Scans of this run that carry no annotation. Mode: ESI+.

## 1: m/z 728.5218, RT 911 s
184.035;1.000,668.521;0.030,669.662;0.024,710.784;0.034,711.717;0.091

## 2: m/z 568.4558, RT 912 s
169.040;0.024,297.193;0.142,298.305;1.000,299.349;0.024,316.312;0.035,522.478;0.181,540.476;0.023,550.487;0.122,551.501;0.051

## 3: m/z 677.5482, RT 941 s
125.000;0.023,184.073;1.000,185.077;0.269,186.077;0.114

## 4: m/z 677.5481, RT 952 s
124.999;0.029,184.073;1.000,185.077;0.279,186.078;0.122

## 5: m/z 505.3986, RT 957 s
233.131;0.078,272.292;0.084,277.125;0.098,364.949;0.080,375.092;0.106,445.223;0.152,447.081;0.143,461.366;0.089,469.398;0.113,486.678;0.168,487.485;0.512,488.548;0.087,496.874;1.000,497.869;0.086

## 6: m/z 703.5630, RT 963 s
184.089;1.000,185.003;0.205,185.991;0.030,684.590;0.128,685.602;0.040

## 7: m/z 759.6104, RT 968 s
104.107;0.066,146.982;0.043,184.073;1.000,185.077;0.087,464.187;0.040,487.314;0.044,521.263;0.051,523.260;0.181,540.473;0.158,541.475;0.050,575.412;0.058,576.410;0.143,576.491;0.106,664.465;0.055

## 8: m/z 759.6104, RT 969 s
184.030;0.333,523.283;0.260,575.490;0.278,576.505;1.000,577.390;0.233,618.534;0.132,699.474;0.295,700.435;0.935,701.475;0.239,723.576;0.932,724.566;0.543,740.831;0.331,741.508;0.403,742.308;0.163

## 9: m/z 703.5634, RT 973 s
184.079;1.000,185.031;0.199,186.023;0.030,684.569;0.119,685.576;0.044

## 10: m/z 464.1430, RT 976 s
147.066;0.067,149.044;0.111,151.042;0.038,207.030;0.035,236.237;0.238,245.841;0.036,264.268;0.106,341.019;0.162,342.017;0.119,343.015;1.000,359.030;0.053,360.031;0.055,361.025;0.329,431.087;0.250

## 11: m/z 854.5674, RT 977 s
184.005;1.000,450.221;0.024,568.387;0.031,625.341;0.023,793.497;0.086,794.484;0.136,795.430;0.059,796.491;0.143,837.458;0.028

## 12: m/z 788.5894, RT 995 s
184.019;0.350,450.256;0.034,502.413;0.170,524.113;0.041,605.405;0.133,608.603;0.048,647.610;0.046,673.996;0.028,729.458;0.193,730.532;1.000,752.481;0.163,753.435;0.052,770.187;0.071,771.603;0.124

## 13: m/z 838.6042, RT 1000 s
526.346;0.046,605.953;0.049,653.518;0.153,655.423;0.132,667.637;0.262,687.038;0.055,696.311;0.045,752.559;0.067,753.537;1.000,761.713;0.059,779.310;0.211,780.598;0.599,820.706;0.062,838.614;0.143

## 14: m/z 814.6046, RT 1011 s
93.120;0.053,111.999;0.049,146.982;0.237,184.073;1.000,226.926;0.054,273.955;0.052,309.106;0.055,378.077;0.055,388.813;0.050,439.061;0.050,609.485;0.092,631.472;0.669,648.800;0.050,683.895;0.051

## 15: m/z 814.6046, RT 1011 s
184.039;0.037,631.494;0.122,755.422;0.908,756.542;1.000,796.662;0.035,814.605;0.066

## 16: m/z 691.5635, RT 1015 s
184.034;1.000,185.005;0.200,185.991;0.025,672.603;0.128,673.518;0.038

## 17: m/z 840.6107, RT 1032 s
124.999;0.039,146.982;0.164,184.073;1.000,524.311;0.030,619.470;0.039,635.501;0.064,657.485;0.426,781.484;0.027

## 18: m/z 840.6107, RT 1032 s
184.051;0.063,524.359;0.022,603.552;0.024,627.521;0.046,657.506;0.186,781.395;1.000,782.590;0.151,802.602;0.122,803.541;0.064,840.599;0.034

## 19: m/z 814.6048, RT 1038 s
184.111;0.256,502.391;0.261,504.394;0.102,552.279;0.092,629.561;0.153,631.348;0.234,672.813;0.225,673.710;0.533,674.538;0.131,755.493;1.000,756.561;0.499,778.552;0.130,779.680;0.093,796.538;0.179

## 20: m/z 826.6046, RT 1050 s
184.020;0.171,526.451;0.037,627.559;0.234,643.553;0.071,685.758;0.045,755.474;0.202,766.685;0.112,767.521;1.000,768.517;0.301,778.519;0.082,790.533;0.037,804.576;0.042,805.721;0.040,808.498;0.099

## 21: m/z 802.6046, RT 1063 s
184.083;0.048,502.396;0.038,619.523;0.147,661.680;0.029,683.385;0.021,742.585;0.065,743.523;1.000,744.628;0.147,766.649;0.026,784.450;0.039

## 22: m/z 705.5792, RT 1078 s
184.027;1.000,185.009;0.196,686.549;0.144,687.555;0.026

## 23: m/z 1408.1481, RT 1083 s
685.651;0.031,686.634;0.032,703.759;0.898,704.588;1.000,705.496;0.215,706.501;0.025,717.651;0.032,718.648;0.036,886.792;0.530,887.677;0.690,888.592;0.177,889.585;0.028

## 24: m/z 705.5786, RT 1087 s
184.067;1.000,184.991;0.204,186.007;0.029,686.576;0.126,687.576;0.039

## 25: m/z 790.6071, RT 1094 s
184.033;1.000,524.380;0.093,526.310;0.026,610.574;0.161,612.679;0.031,628.643;0.071,649.609;0.059,731.495;0.034,732.559;0.391

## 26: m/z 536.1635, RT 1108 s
147.066;0.208,149.045;0.313,221.085;0.126,223.064;0.084,239.095;0.024,281.051;1.000,299.062;0.408,326.966;0.149,341.018;0.160,344.977;0.100,355.070;0.027,359.029;0.067,415.037;0.431,503.108;0.025

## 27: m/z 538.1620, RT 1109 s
281.027;0.093,282.017;0.053,283.014;0.118,301.001;0.026,504.241;0.049,505.045;0.442,520.272;0.107,521.073;1.000,521.743;0.030

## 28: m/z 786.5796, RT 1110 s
120.966;0.023,125.000;0.053,164.008;0.027,184.073;1.000,185.077;0.431,186.078;0.409,187.081;0.094,623.505;0.028,645.485;0.091

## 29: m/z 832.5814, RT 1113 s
184.021;1.000,648.577;0.046,771.569;0.026,772.581;0.310,773.558;0.139

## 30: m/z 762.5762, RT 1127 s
125.000;0.036,184.073;1.000,185.077;0.366,186.077;0.316,187.081;0.050

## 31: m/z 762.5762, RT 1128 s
184.088;1.000,185.067;0.429,186.059;0.350,187.032;0.050

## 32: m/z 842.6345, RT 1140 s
124.999;0.032,146.982;0.410,184.073;0.758,513.242;0.024,637.520;0.201,659.500;1.000,783.492;0.092

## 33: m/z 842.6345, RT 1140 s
184.049;0.021,659.467;0.143,783.460;1.000,784.536;0.291

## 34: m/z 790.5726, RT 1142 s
184.046;1.000,480.363;0.029,550.311;0.137,649.526;0.283

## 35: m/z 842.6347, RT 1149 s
146.982;0.382,184.073;0.867,257.961;0.034,285.977;0.033,308.752;0.040,488.973;0.036,564.568;0.032,605.729;0.035,637.521;0.203,659.501;1.000,680.456;0.034,715.695;0.039,773.404;0.031,783.497;0.090

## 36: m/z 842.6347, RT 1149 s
184.128;0.042,659.544;0.147,783.558;1.000,784.633;0.718

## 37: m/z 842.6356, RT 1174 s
184.022;0.284,385.253;0.093,458.309;0.792,550.416;0.060,659.575;0.083,701.590;0.071,782.660;0.194,783.566;1.000,784.690;0.891,790.818;0.031,806.625;0.074,807.628;0.047,810.539;0.067,824.723;0.086

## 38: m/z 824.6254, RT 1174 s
184.052;1.000,185.027;0.216,186.037;0.061,641.565;0.030,764.582;0.115,765.542;0.272

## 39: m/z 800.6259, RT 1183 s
184.037;1.000,185.018;0.167,186.013;0.077,440.415;0.065,462.329;0.030,464.476;0.038,492.399;0.049,502.335;0.089,617.452;0.054,665.236;0.059,676.565;0.133,741.420;0.371,742.489;0.364,782.594;0.062

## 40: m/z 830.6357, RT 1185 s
125.000;0.030,146.982;0.133,184.073;1.000,185.077;0.084,625.513;0.029,646.550;0.058,647.434;0.164,647.562;0.497,771.558;0.127

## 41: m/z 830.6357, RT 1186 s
184.126;0.078,185.156;0.021,504.388;0.047,647.507;0.222,770.754;0.155,771.599;1.000,772.652;0.186,790.703;0.022

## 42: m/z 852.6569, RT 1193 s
184.097;0.094,478.327;0.251,479.274;0.084,536.121;0.118,551.406;0.084,651.641;0.070,669.561;0.156,711.611;0.103,792.585;0.181,793.590;1.000,794.679;0.674,832.912;0.076,834.662;0.110,835.697;0.157

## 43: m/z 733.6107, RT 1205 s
184.022;1.000,184.999;0.187,185.996;0.024,714.587;0.147,715.636;0.039

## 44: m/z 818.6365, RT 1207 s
184.027;0.552,758.750;0.050,759.792;0.128,760.618;1.000

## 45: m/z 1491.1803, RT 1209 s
713.614;0.027,731.635;0.575,732.615;0.188,745.651;0.031,760.637;0.906,761.579;0.298,774.600;0.094,775.594;0.034,943.661;1.000,944.597;0.407

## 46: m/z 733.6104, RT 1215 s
184.062;1.000,185.038;0.171,714.659;0.154,715.711;0.036

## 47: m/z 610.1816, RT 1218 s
147.066;0.074,149.045;0.114,221.084;0.342,239.095;0.062,266.999;0.160,281.051;0.251,285.010;0.162,299.062;0.094,326.966;0.038,344.977;0.026,355.070;1.000,400.984;0.173,415.037;0.105,418.995;0.028

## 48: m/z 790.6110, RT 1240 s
125.000;0.035,184.073;1.000,185.077;0.399,186.077;0.410,187.081;0.087

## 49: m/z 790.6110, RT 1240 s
184.068;1.000,185.022;0.515,186.046;0.420,187.064;0.127,188.099;0.020

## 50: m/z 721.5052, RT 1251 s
184.053;1.000,280.283;0.155,507.582;0.080,597.604;0.056,643.584;0.037,663.513;0.071,665.424;0.025,702.330;0.205,703.830;0.086,704.675;0.038

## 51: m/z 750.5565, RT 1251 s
103.102;0.031,146.983;0.048,168.185;0.040,184.073;1.000,185.077;0.258,186.076;0.051,249.158;0.032,383.126;0.035,456.883;0.036,491.702;0.040,495.239;0.075,496.253;0.054,497.887;0.036,606.574;0.031

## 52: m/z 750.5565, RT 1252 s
184.039;0.787,185.136;0.170,359.267;0.194,361.364;0.088,364.243;0.349,387.334;0.136,390.290;1.000,391.332;0.101,392.365;0.619,625.574;0.469,626.569;0.662,663.492;0.434,664.520;0.168,732.623;0.210

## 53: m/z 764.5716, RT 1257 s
184.098;0.109,185.058;0.051,269.095;0.031,280.335;0.064,361.281;0.171,378.231;1.000,379.249;0.053,387.351;0.503,404.397;0.793,623.586;0.162,663.584;0.157,705.844;0.042,746.595;0.252,755.299;0.057

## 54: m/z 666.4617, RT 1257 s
440.207;0.078,441.209;0.129,442.212;0.092,495.259;0.048,496.269;0.306,497.272;0.943,498.275;1.000,552.332;0.116,553.335;0.575,554.338;0.907,609.396;0.110,610.401;0.327,666.471;0.030

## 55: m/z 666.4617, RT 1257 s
552.478;0.021,553.352;0.086,554.314;0.118,608.588;0.064,609.444;0.410,610.353;1.000

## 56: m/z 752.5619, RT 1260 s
184.139;0.046,363.317;0.182,364.316;0.093,389.351;0.048,390.289;1.000,391.369;0.339,392.479;0.044,611.565;0.835,627.749;0.062,663.581;0.045,664.617;0.078,708.614;0.040,733.589;0.082,734.652;0.162

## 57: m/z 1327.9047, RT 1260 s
439.092;0.063,440.259;0.074,495.248;0.258,496.311;0.276,497.174;0.046,551.297;0.250,552.423;0.199,553.341;0.054,607.366;0.232,608.437;0.360,609.549;0.157,663.426;0.582,664.485;1.000,665.534;0.389

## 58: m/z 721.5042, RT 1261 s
184.052;1.000,185.064;0.379,186.120;0.224,479.472;0.124,480.305;0.064,481.495;0.064,535.514;0.055,597.593;0.077,658.756;0.166,663.282;0.099,686.406;0.043,702.755;0.114

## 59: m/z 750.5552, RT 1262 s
184.042;0.131,361.317;0.031,390.299;1.000,392.398;0.041,607.674;0.023,609.510;0.062,625.581;0.072,626.568;0.086,663.509;0.137,664.518;0.045,706.481;0.037,707.619;0.046,732.626;0.141,733.627;0.031

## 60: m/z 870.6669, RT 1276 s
146.982;0.035,184.073;1.000,230.060;0.029,267.126;0.026,272.828;0.024,309.279;0.039,580.354;0.025,596.972;0.026,637.826;0.027,691.829;0.027,751.490;0.027,835.758;0.028,836.484;0.028,838.225;0.026

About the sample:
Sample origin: Homo sapiens
Run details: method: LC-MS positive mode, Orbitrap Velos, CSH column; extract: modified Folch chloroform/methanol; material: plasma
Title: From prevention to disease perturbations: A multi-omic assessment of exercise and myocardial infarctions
